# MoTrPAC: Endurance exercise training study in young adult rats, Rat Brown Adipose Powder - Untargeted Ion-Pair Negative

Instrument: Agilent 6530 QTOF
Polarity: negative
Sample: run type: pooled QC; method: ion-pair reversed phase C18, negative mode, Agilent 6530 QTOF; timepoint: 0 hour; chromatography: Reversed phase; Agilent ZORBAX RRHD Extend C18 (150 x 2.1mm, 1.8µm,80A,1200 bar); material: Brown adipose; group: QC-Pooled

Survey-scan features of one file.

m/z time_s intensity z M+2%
540.074 612 2.8e3 - -
664.120 612 2.7e3 - -
644.146 612 2.5e3 - -
455.097 613 1.2e4 1 -
219.978 613 2.4e3 - -
124.984 614 6.2e3 - -
467.182 615 3.7e3 - -
316.921 617 3.0e3 - -
401.899 617 2.9e3 - -
326.194 618 3.8e3 - -
422.087 618 3.7e3 1 -
443.251 620 2.5e3 - -
345.134 623 7.7e3 - -
225.926 624 4.3e3 - -
495.020 625 3.7e3 - -
347.049 625 2.3e3 - -
289.069 625 2.3e3 - -
521.983 626 1.1e4 - -
388.061 626 6.8e3 1 -
410.043 626 6.8e3 1 -
403.009 626 5.1e3 - -
832.061 626 4.5e3 1 -
629.156 626 3.7e3 - -
481.977 626 3.1e3 - -
651.139 626 2.6e3 - -
601.980 626 2.4e3 - -
854.044 627 2.8e3 - -
161.914 631 2.9e3 - -
493.106 631 2.9e3 - -
462.066 632 4.9e3 - -
484.048 632 3.4e3 - -
571.853 632 3.3e3 - -
172.991 632 3.0e3 - -
130.944 633 3.1e3 - -
713.257 634 1.2e4 1 -
515.089 634 1.1e4 1 -
634.929 634 7.7e3 1 -
600.066 634 5.5e3 - -
798.234 634 5.2e3 1 -
874.110 634 5.1e3 1 -
896.093 634 4.6e3 1 -
804.884 634 4.4e3 - -
512.114 634 4.2e3 - -
509.139 634 4.2e3 - -
486.876 634 3.4e3 - -
685.043 634 3.3e3 - -
594.050 634 2.8e3 - -
443.065 634 2.8e3 - -
719.907 635 6.0e3 1 -
549.951 635 3.4e3 - -
697.924 635 3.3e3 - -
543.965 635 3.3e3 - -
1056.949 635 3.2e3 1 -
1078.929 635 3.1e3 1 -
443.125 638 1.0e4 1 -
1129.985 639 1.2e4 - -
1151.967 639 9.0e3 - -
792.947 639 7.9e3 - -
701.951 639 4.9e3 1 -
679.968 639 4.6e3 - -
686.989 639 3.5e3 - -
1123.991 639 2.6e3 - -
1106.959 639 2.5e3 - -
1062.996 639 2.5e3 1 -
616.976 639 2.3e3 - -
698.985 639 2.3e3 - -
793.100 640 9.8e3 1 11
878.078 640 4.4e3 - -
832.099 641 5.0e3 1 -
1193.133 641 3.7e3 1 27
391.572 643 2.9e3 - -
1035.173 644 5.9e3 1 22
885.091 644 4.1e3 1 -
828.113 644 3.5e3 1 -
1051.948 645 4.4e3 - -
593.021 645 3.5e3 1 -
1061.063 645 3.1e3 1 -
884.080 645 2.6e3 - -
976.086 646 6.0e3 1 -
507.994 646 3.1e3 - -
621.037 647 8.6e3 - -
558.901 647 3.0e3 - -
528.973 648 3.5e3 - -
124.984 648 2.8e3 - -
483.965 648 2.3e3 - -
746.089 654 5.4e3 - -
1100.912 654 2.9e3 - -
628.913 655 5.0e3 - -
624.906 655 4.8e3 - -
1094.895 655 3.4e3 1 -
1072.912 656 8.9e3 1 15
625.940 656 4.0e3 - -
529.976 656 3.1e3 - -
1090.885 656 2.8e3 1 56
587.979 656 2.6e3 1 37
621.920 657 5.8e3 - -
989.957 657 3.7e3 1 -
1028.002 657 3.6e3 - -
1045.959 657 2.5e3 2 -
1043.451 657 2.5e3 2 -
1028.984 657 2.4e3 1 -
1068.904 658 1.0e4 1 55
885.112 658 7.7e3 1 22
521.008 658 7.0e3 - -
1042.949 658 5.8e3 1 -
524.964 658 3.2e3 - -
789.451 658 2.4e3 - -
605.914 658 2.2e3 - -
264.954 658 2.2e3 - -
1035.469 658 2.2e3 - -
561.908 659 6.5e3 1 46
771.949 659 4.7e3 1 -
1159.041 659 3.5e3 1 -
623.924 660 2.8e3 - -
217.004 660 2.6e3 - -
590.929 661 9.0e3 1 -
835.042 661 6.2e3 1 -
739.203 661 5.2e3 1 -
532.444 661 3.4e3 - -
618.923 661 3.4e3 - -
576.910 661 2.4e3 1 -
1063.903 662 2.7e3 - -
1087.878 663 7.5e3 1 16
1078.929 664 9.0e3 1 15
549.952 664 4.9e3 - -
748.115 664 3.0e3 1 -
1100.911 665 5.3e3 1 -
1122.894 665 3.6e3 1 -
1109.860 665 3.0e3 1 -
643.879 666 4.2e3 1 -
634.930 667 8.0e3 1 -
824.179 667 2.3e3 - -
804.885 668 3.9e3 1 -
697.925 668 3.6e3 1 -
426.022 668 3.5e3 - -
974.841 668 2.6e3 - -
719.907 669 6.6e3 - -
749.925 670 8.3e3 1 19
462.192 670 5.3e3 - -
889.863 670 3.4e3 1 -
1081.798 670 2.4e3 - -
749.248 671 2.4e3 1 -
187.007 672 5.5e3 - -
486.877 672 2.6e3 - -
161.914 673 5.3e3 - -
792.174 673 4.0e3 - -
379.298 673 3.1e3 - -
822.126 673 3.1e3 - -
133.924 673 2.3e3 - -
800.145 674 1.0e4 1 -
115.921 674 8.8e3 - -
194.989 674 5.9e3 - -
395.149 674 5.6e3 1 -
823.120 674 4.1e3 1 -
401.899 674 3.3e3 - -
241.011 674 3.3e3 - -
99.926 674 3.2e3 - -
571.855 674 2.8e3 - -
459.194 674 2.8e3 1 -
128.950 674 2.4e3 - -
951.135 675 6.3e3 1 31
945.132 675 4.3e3 - -
1042.222 675 3.9e3 1 -
130.993 675 3.7e3 - -
656.832 675 2.7e3 - -
100.934 676 9.3e3 - -
1146.069 676 7.7e3 1 26
126.989 676 4.1e3 - -
63.993 677 6.7e3 - -
561.541 677 5.7e3 2 -
125.984 677 3.4e3 - -
162.982 677 2.4e3 - -
112.986 677 2.2e3 - -
1097.632 678 7.1e3 2 -
226.996 678 5.4e3 - -
62.988 678 3.8e3 - -
209.005 678 3.2e3 - -
1108.624 678 3.0e3 2 -
186.983 678 2.3e3 - -
1122.094 678 2.2e3 - -
1093.657 679 1.2e4 1 -
1072.676 679 9.4e3 - -
546.075 679 9.1e3 2 -
1159.101 679 8.0e3 1 19
1104.649 679 3.5e3 2 -
207.011 679 3.2e3 - -
563.043 679 2.8e3 - -
1104.147 680 5.9e3 1 12
1131.103 680 3.0e3 1 40
1115.641 680 3.0e3 - -
1129.090 680 2.9e3 1 -
784.148 681 2.3e3 - -
940.621 682 8.1e3 2 -
1014.150 682 6.5e3 1 23
951.612 682 3.6e3 2 -
382.548 683 7.9e3 2 -
867.044 683 3.8e3 1 -
799.082 683 2.9e3 2 -
889.026 683 2.9e3 1 -
852.140 684 1.1e4 1 12
